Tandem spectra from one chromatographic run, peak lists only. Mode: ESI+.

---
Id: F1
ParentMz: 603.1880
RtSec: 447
mzs: [223.1500, 292.1584, 601.4619, 216.1026, 305.1429, 269.1535, 543.3827, 548.3345, 542.3370, 97.0992, 176.9307, 374.1306, 327.3001, 451.9128, 195.1492, 221.1199, 521.3898, 281.6925, 330.9362, 255.1380, 361.2026, 544.3639, 103.9996, 257.1352, 547.3267, 562.3867, 139.1303, 306.2017, 314.0987, 370.2103, 99.0406, 140.1252, 198.1467, 353.2003, 207.1791, 250.1459]
intensities: [100, 47, 43, 37, 34, 33, 32, 31, 29, 28, 27, 27, 26, 26, 26, 26, 26, 25, 25, 25, 25, 25, 24, 24, 24, 24, 24, 23, 23, 23, 23, 23, 23, 22, 21, 21]

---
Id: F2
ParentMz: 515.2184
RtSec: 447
mzs: [344.1789, 192.0669, 137.1303, 248.1290, 316.1798, 185.8890, 391.2219, 253.1834, 456.3061, 143.0166, 213.0704, 478.3389, 175.0928, 266.1460, 147.0747, 356.2366, 404.1889, 137.0621, 198.8702, 202.1225, 231.1216, 512.3948, 513.3594, 95.0877, 458.3157, 477.3382, 283.2580, 457.3958, 499.3548, 513.2963, 510.7157, 477.2208, 271.1633, 446.3492]
intensities: [100, 84, 72, 70, 70, 65, 65, 64, 62, 58, 58, 58, 55, 55, 54, 53, 51, 50, 49, 49, 49, 49, 49, 47, 47, 46, 45, 43, 43, 43, 35, 34, 31, 31]

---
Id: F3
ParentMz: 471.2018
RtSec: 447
mzs: [172.1126, 235.0262, 233.1534, 116.0537, 129.9866, 288.0380, 133.0980, 302.1093, 162.9131, 184.8863, 385.1750, 223.7529, 252.2279, 302.2027, 439.0876, 454.3956, 287.8151, 363.1823, 467.9099, 375.1977, 469.2929, 464.9998, 466.9761]
intensities: [100, 70, 59, 58, 58, 58, 57, 52, 48, 48, 47, 46, 46, 43, 43, 38, 36, 36, 36, 30, 27, 14, 6]

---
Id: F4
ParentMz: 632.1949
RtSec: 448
mzs: [576.3524, 205.0874, 463.2368, 173.0787, 436.6553, 464.2490, 188.0717, 176.1505, 184.8883, 630.4776, 575.3419, 226.9547, 313.2844, 403.2251, 629.2687, 302.2096, 572.3995, 179.1135, 307.1149, 544.3058, 606.1881, 517.2902, 574.3583, 630.4208, 295.1445, 353.2901, 359.2822, 629.4052, 461.2549, 489.3230, 107.9707, 133.0911, 193.0833, 269.1024, 109.0651, 111.0340]
intensities: [100, 99, 88, 75, 74, 74, 72, 71, 68, 67, 66, 64, 64, 64, 64, 63, 62, 58, 58, 58, 58, 57, 57, 57, 55, 55, 55, 55, 54, 54, 53, 53, 53, 53, 51, 51]

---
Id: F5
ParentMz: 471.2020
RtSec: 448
mzs: [304.7331, 440.2260, 158.9563, 360.8941, 339.7846, 116.0599, 184.8886, 253.1417, 174.1194, 306.1210, 164.9668, 385.2875, 250.0608, 303.1127, 340.3171, 171.0081, 454.3140, 172.1391, 300.1021, 399.3608, 358.3050, 465.4195]
intensities: [100, 83, 80, 77, 75, 72, 72, 68, 62, 62, 60, 60, 58, 58, 52, 50, 47, 45, 42, 38, 35, 35]

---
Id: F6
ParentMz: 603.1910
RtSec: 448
mzs: [543.3655, 223.1424, 292.1562, 116.0428, 165.1458, 221.1257, 407.2238, 189.0552, 205.1297, 252.1370, 325.2148, 544.3698, 601.4539, 330.1575, 241.1462, 247.1162, 301.2030, 491.2629, 521.3961, 334.1148, 335.1962, 177.1130, 228.1443, 284.2901, 234.1112, 279.1755, 445.3228, 487.2812, 139.1207, 151.0376, 184.8888, 220.0937, 246.1136, 287.1329, 362.1846, 277.1870]
intensities: [100, 74, 57, 47, 47, 42, 42, 40, 39, 39, 39, 39, 38, 37, 36, 36, 36, 36, 36, 35, 34, 33, 33, 33, 33, 32, 32, 32, 31, 31, 31, 31, 31, 31, 31, 30]

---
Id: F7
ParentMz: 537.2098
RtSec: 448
mzs: [105.0636, 175.1215, 202.1305, 204.1301, 150.0144, 156.9552, 207.1243, 267.1269, 371.1675, 141.0263, 514.6218, 534.3072, 250.1769, 399.2972, 147.1058, 233.0830, 295.1302, 301.2237, 165.0512, 128.9559, 203.1250, 247.0919, 352.8331, 480.2988, 398.7764, 190.8712, 240.9793, 269.0790, 391.2093, 497.3079, 241.0813, 216.0904, 463.1080, 534.3394, 204.1873, 468.7920]
intensities: [100, 74, 68, 63, 62, 62, 60, 56, 55, 51, 51, 51, 49, 49, 47, 47, 46, 46, 45, 44, 42, 42, 42, 42, 41, 40, 40, 40, 38, 38, 37, 36, 33, 33, 29, 26]

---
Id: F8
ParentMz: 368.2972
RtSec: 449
mzs: [324.3258, 142.9592, 295.1268, 242.1177, 235.0898, 247.9781, 123.1133, 251.8924, 137.8231, 96.0506, 99.9537]
intensities: [100, 60, 54, 49, 46, 44, 39, 39, 30, 13, 12]

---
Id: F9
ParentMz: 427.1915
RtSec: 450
mzs: [311.2960, 371.0258, 175.0004, 332.1497, 123.1150, 310.2721, 184.8914, 309.2668, 158.9665, 154.9965, 124.9954, 221.0456, 185.1324, 292.8576, 253.9595, 121.0637, 328.3916, 240.9146, 324.3322, 340.3761, 100.0711]
intensities: [100, 36, 30, 28, 26, 25, 25, 24, 23, 23, 22, 20, 20, 19, 18, 17, 14, 14, 12, 11, 7]

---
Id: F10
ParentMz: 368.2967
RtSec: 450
mzs: [256.2561, 341.1550, 148.0706, 285.1701, 228.9900, 326.3246, 151.1380, 125.0132, 184.8833, 241.9753, 298.3361, 175.9654, 163.9867, 185.2191, 234.1387, 306.3371, 130.1590, 293.1506, 124.9376]
intensities: [100, 100, 92, 91, 87, 85, 72, 68, 68, 68, 66, 64, 62, 62, 62, 60, 58, 58, 51]

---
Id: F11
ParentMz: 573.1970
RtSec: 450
mzs: [300.2436, 161.1319, 545.3968, 101.0611, 527.2871, 368.1408, 258.1443, 242.9144, 207.8813, 394.3612, 459.2956, 446.8027, 448.1458, 500.4310, 129.9819, 283.2622, 473.8737, 487.3518, 204.0622, 569.4169, 301.2100, 570.5240, 387.2201, 136.9111, 386.3863, 505.4793, 559.5339, 378.2221, 500.1728, 528.3571, 571.4066, 343.2868, 371.1562, 380.1908, 570.3766, 217.0806]
intensities: [100, 83, 78, 73, 73, 70, 67, 66, 64, 64, 64, 62, 61, 61, 56, 56, 56, 56, 55, 55, 52, 52, 48, 47, 47, 47, 45, 44, 44, 44, 44, 42, 42, 42, 41, 39]

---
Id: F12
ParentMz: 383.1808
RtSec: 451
mzs: [219.0739, 358.1518, 109.0985, 140.9961, 181.0047, 187.0035, 192.0064, 252.8418, 184.8811, 168.0828, 292.0926, 283.1143, 234.0206]
intensities: [100, 96, 94, 90, 90, 80, 78, 78, 76, 72, 66, 62, 60]

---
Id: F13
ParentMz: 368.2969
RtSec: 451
mzs: [200.0933, 201.0884, 202.0763, 259.2046, 120.0043, 366.1854, 213.1084, 242.9709, 299.0111, 112.9911, 184.8811, 183.1316, 241.9234, 173.1313, 95.8540, 255.9783, 351.1539, 307.1223, 95.9554]
intensities: [100, 96, 91, 87, 85, 80, 78, 76, 76, 74, 74, 63, 63, 57, 54, 52, 46, 26, 22]

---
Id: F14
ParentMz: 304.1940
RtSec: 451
mzs: [212.2366, 213.2421, 145.1047, 140.9748, 260.1251]
intensities: [100, 43, 31, 27, 25]

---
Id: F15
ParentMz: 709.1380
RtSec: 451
mzs: [706.4838, 574.2780, 705.4722, 265.9613, 295.1176, 346.1665, 309.2816, 356.1958, 246.8644, 345.1933, 234.1120, 283.1244, 128.9541, 133.0637, 486.8304, 531.2906, 129.0536, 161.0591, 125.0959, 282.9302, 653.3155, 707.4260, 175.1273, 489.1739, 707.4944, 204.1026, 214.1528, 318.1546, 277.1780, 695.3527, 242.8623, 387.8559, 579.3593, 706.4933, 343.2214, 705.0518]
intensities: [100, 87, 87, 83, 82, 82, 80, 78, 75, 73, 72, 72, 70, 70, 68, 68, 67, 67, 65, 65, 65, 65, 63, 63, 63, 62, 62, 62, 60, 58, 57, 57, 57, 57, 55, 55]

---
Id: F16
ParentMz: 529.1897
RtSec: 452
mzs: [210.1407, 502.1302, 519.3163, 497.7911, 526.3475, 143.9824, 226.0814, 322.9223, 137.1072, 374.1619, 184.8904, 229.1352, 267.1766, 226.9501, 143.0209, 313.0101, 527.4257, 282.9503, 221.0374, 105.0681, 358.2459, 165.0415, 458.2481, 526.5942, 426.3243, 345.7963, 381.1005, 522.5735]
intensities: [100, 100, 95, 88, 88, 79, 79, 79, 76, 74, 71, 67, 67, 64, 62, 60, 60, 59, 57, 53, 52, 50, 45, 45, 43, 40, 40, 24]

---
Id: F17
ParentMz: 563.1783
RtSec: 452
mzs: [561.3968, 120.9962, 359.1091, 173.0815, 144.0780, 216.1175, 372.1818, 560.1006, 560.3785, 421.1702, 435.9658, 240.1312, 282.2744, 449.2003, 226.9531, 127.9571, 470.7780, 252.8861, 558.9142, 193.0006, 447.3006, 286.1869, 479.2759, 561.4437, 194.0250, 283.2785, 495.3695, 501.3366, 561.1129, 309.3237]
intensities: [100, 68, 63, 60, 59, 59, 59, 49, 49, 47, 47, 46, 45, 44, 43, 41, 41, 40, 39, 38, 38, 37, 37, 37, 34, 34, 34, 28, 24, 21]

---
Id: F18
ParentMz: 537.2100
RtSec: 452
mzs: [369.2023, 184.8847, 522.3680, 516.5480, 105.0067, 177.1187, 204.1393, 254.8710, 117.0895, 128.9517, 235.0597, 179.1029, 173.0839, 203.0573, 234.1116, 535.1136, 213.1779, 269.8604, 221.1643, 535.3900, 466.2467, 198.9769, 253.0571, 297.2855, 191.1026, 443.2513, 266.8055, 105.9757, 274.8135, 269.0665, 348.1352, 488.4164, 361.4131, 305.1612, 423.1939]
intensities: [100, 94, 83, 68, 65, 65, 62, 60, 58, 58, 58, 57, 54, 53, 53, 53, 51, 51, 50, 50, 49, 47, 47, 47, 46, 44, 43, 42, 40, 39, 39, 39, 37, 36, 33]

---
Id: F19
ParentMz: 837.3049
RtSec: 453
mzs: [226.9534, 536.4036, 385.1828, 118.0412, 555.3665, 228.9391, 315.1366, 360.8797, 245.0412, 294.9344, 574.3582, 357.1499, 793.6345, 383.3101, 468.1596, 545.1884, 216.9284, 415.1785, 281.0014, 311.1146, 539.8340, 540.8010, 156.9480, 259.0921, 497.3376, 538.4061, 675.6213, 700.5131, 359.1313, 798.1040, 253.1137, 275.8637, 184.8836, 277.2174, 387.1501, 764.3275]
intensities: [100, 59, 58, 55, 53, 52, 52, 51, 49, 49, 49, 48, 48, 47, 47, 47, 46, 45, 43, 43, 43, 43, 42, 42, 42, 42, 42, 42, 41, 41, 40, 40, 39, 39, 39, 39]

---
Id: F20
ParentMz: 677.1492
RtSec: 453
mzs: [184.8849, 675.4948, 546.7650, 156.9455, 143.8461, 301.2062, 463.4045, 112.9634, 367.2025, 242.8558, 450.7710, 310.1289, 489.3934, 365.1269, 652.7602, 185.8863, 129.9866, 288.1258, 430.2904, 649.3982, 447.2163, 675.5447, 160.9200, 217.2715, 252.9807, 471.3432, 541.3890, 490.3140, 162.9944, 351.2541, 656.3501, 188.0144, 346.7958, 403.2171, 551.3354, 566.9601]
intensities: [100, 89, 83, 67, 66, 66, 64, 63, 58, 57, 55, 54, 53, 51, 51, 49, 47, 47, 47, 47, 46, 46, 45, 45, 45, 45, 43, 42, 41, 41, 41, 38, 38, 38, 38, 38]

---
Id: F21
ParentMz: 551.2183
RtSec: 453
mzs: [369.1999, 259.1498, 131.9912, 322.1793, 258.1607, 329.2655, 518.3046, 200.9188, 280.2412, 303.9351, 178.1187, 189.0747, 298.3452, 175.1139, 218.1496, 351.1646, 148.0757, 548.5535, 370.1988, 235.1390, 323.1580, 438.2076, 143.0857, 490.3471, 359.3010, 549.3650, 142.9333, 277.1578, 437.2044, 199.1145, 389.2884, 217.1254, 262.0737, 281.1582, 304.1607, 548.3438]
intensities: [100, 97, 95, 93, 90, 87, 85, 83, 80, 78, 77, 77, 77, 75, 75, 73, 72, 72, 70, 68, 68, 68, 67, 67, 65, 65, 63, 63, 62, 60, 60, 58, 58, 58, 58, 58]

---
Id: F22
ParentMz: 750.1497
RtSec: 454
mzs: [709.3775, 710.3806, 711.3793, 693.3477, 712.3807, 695.3491, 694.3506, 696.3546, 333.0646, 653.3158, 654.3122, 487.1785]
intensities: [100, 53, 44, 23, 18, 12, 7, 5, 5, 5, 4, 4]

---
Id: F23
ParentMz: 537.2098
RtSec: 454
mzs: [535.3157, 200.9412, 163.1036, 105.0678, 177.1238, 249.8247, 309.1270, 366.1998, 176.0450, 193.1246, 235.0595, 147.0384, 329.2255, 418.9338, 193.0471, 477.3281, 137.0673, 216.0585, 267.1175, 347.2813, 116.9947, 147.1205, 442.1203, 533.1261, 205.0815, 253.8804, 456.4041, 436.2766, 106.9696, 225.0437, 277.0383, 425.2104, 369.2073, 534.4781]
intensities: [100, 50, 35, 34, 34, 34, 33, 33, 32, 32, 30, 30, 30, 30, 29, 29, 28, 28, 28, 28, 28, 27, 26, 26, 25, 25, 25, 22, 21, 21, 21, 20, 19, 19]

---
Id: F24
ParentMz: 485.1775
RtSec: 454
mzs: [378.3189, 371.1871, 439.3291, 173.1230, 181.8997, 351.0487, 382.9592, 342.2626, 152.9911]
intensities: [100, 96, 93, 91, 89, 84, 69, 60, 22]

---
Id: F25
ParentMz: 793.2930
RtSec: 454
mzs: [252.8697, 710.3842, 580.8536, 338.8834, 768.7297, 591.7306, 135.0036, 551.9006, 734.2654, 749.4877, 245.1220, 537.3803, 590.6272, 730.7102, 272.2654, 397.2362, 511.3316, 538.4056, 712.3781, 771.0823, 200.0169, 587.4402, 419.1742, 508.7156, 708.4789, 127.0511, 310.1251, 755.3731, 791.5680, 301.1411, 603.0994, 791.4487, 184.8970, 228.0634, 315.0728, 435.1714]
intensities: [100, 79, 78, 74, 67, 64, 63, 59, 56, 56, 55, 55, 53, 53, 52, 51, 51, 51, 51, 49, 48, 48, 47, 47, 45, 44, 44, 44, 44, 42, 42, 42, 41, 41, 41, 41]

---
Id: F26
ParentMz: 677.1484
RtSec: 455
mzs: [336.2615, 297.2818, 537.4039, 282.8459, 631.4119, 129.9854, 338.8541, 502.2763, 626.8889, 252.8745, 661.4279, 224.8855, 401.7394, 242.8494, 675.4540, 260.1851, 325.2686, 420.2262, 673.4910, 148.0829, 495.2621, 205.0444, 635.3641, 195.0684, 375.2976, 627.1132, 538.5996, 675.4034, 274.8792, 360.2445, 385.1786, 535.3112, 419.2109, 431.2614, 270.8616, 579.8755]
intensities: [100, 88, 83, 81, 81, 78, 78, 75, 73, 71, 71, 68, 68, 66, 64, 63, 63, 63, 63, 61, 58, 56, 56, 54, 54, 54, 51, 51, 49, 49, 49, 49, 47, 47, 46, 44]

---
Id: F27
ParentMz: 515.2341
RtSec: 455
mzs: [143.0155, 284.2569, 105.0005, 193.0444, 106.9799, 115.0263, 106.9470, 179.0628, 207.0586, 160.1079, 513.3136, 121.0638, 348.9077, 237.0686, 213.0731, 184.8807, 204.9219, 512.9081, 107.9662, 513.3724, 134.0732, 356.1800, 325.0999, 395.2275, 415.0484, 269.2491, 228.7342, 403.4406]
intensities: [100, 80, 76, 72, 65, 59, 55, 55, 55, 53, 53, 51, 51, 50, 47, 46, 46, 46, 45, 36, 35, 34, 32, 24, 22, 20, 18, 15]

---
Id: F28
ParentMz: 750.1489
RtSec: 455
mzs: [709.3789, 711.3787, 710.3812, 693.3491, 712.3774, 695.3453, 694.3520, 653.3129, 696.3412]
intensities: [100, 53, 41, 22, 15, 13, 8, 7, 5]

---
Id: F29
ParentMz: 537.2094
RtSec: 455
mzs: [535.3298, 338.0416, 165.0519, 425.2061, 333.8245, 381.8853, 466.7482, 535.3900, 205.1273, 236.1306, 193.0529, 195.0627, 252.1236, 270.7701, 532.6120, 202.1309, 204.1365, 229.0717, 114.0853, 151.0355, 183.0587, 427.1995, 481.2729, 147.0458, 211.0650, 364.1805, 478.3128, 190.1244, 297.2718, 363.1671, 239.0926, 365.1801, 372.7498, 313.1435, 426.2188, 534.7546]
intensities: [100, 69, 55, 53, 52, 51, 51, 49, 48, 48, 47, 47, 47, 45, 45, 44, 44, 43, 42, 42, 42, 42, 42, 41, 40, 40, 40, 39, 39, 39, 38, 38, 37, 36, 36, 36]

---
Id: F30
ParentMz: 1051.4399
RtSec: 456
mzs: [537.3945, 538.3938, 539.3920, 174.9401, 536.3828, 185.8076, 536.8186, 306.9056, 226.9618, 510.6572, 536.9523, 537.3227, 540.3946, 479.9770, 247.8877, 535.3743, 158.9605]
intensities: [100, 22, 16, 6, 6, 5, 5, 4, 4, 4, 4, 4, 4, 4, 4, 4, 4]

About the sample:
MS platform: maXis
Run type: standard
Method: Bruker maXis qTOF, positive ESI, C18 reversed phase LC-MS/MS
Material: natural product library compound MLS001140853
Project: NIH Natural Products Library
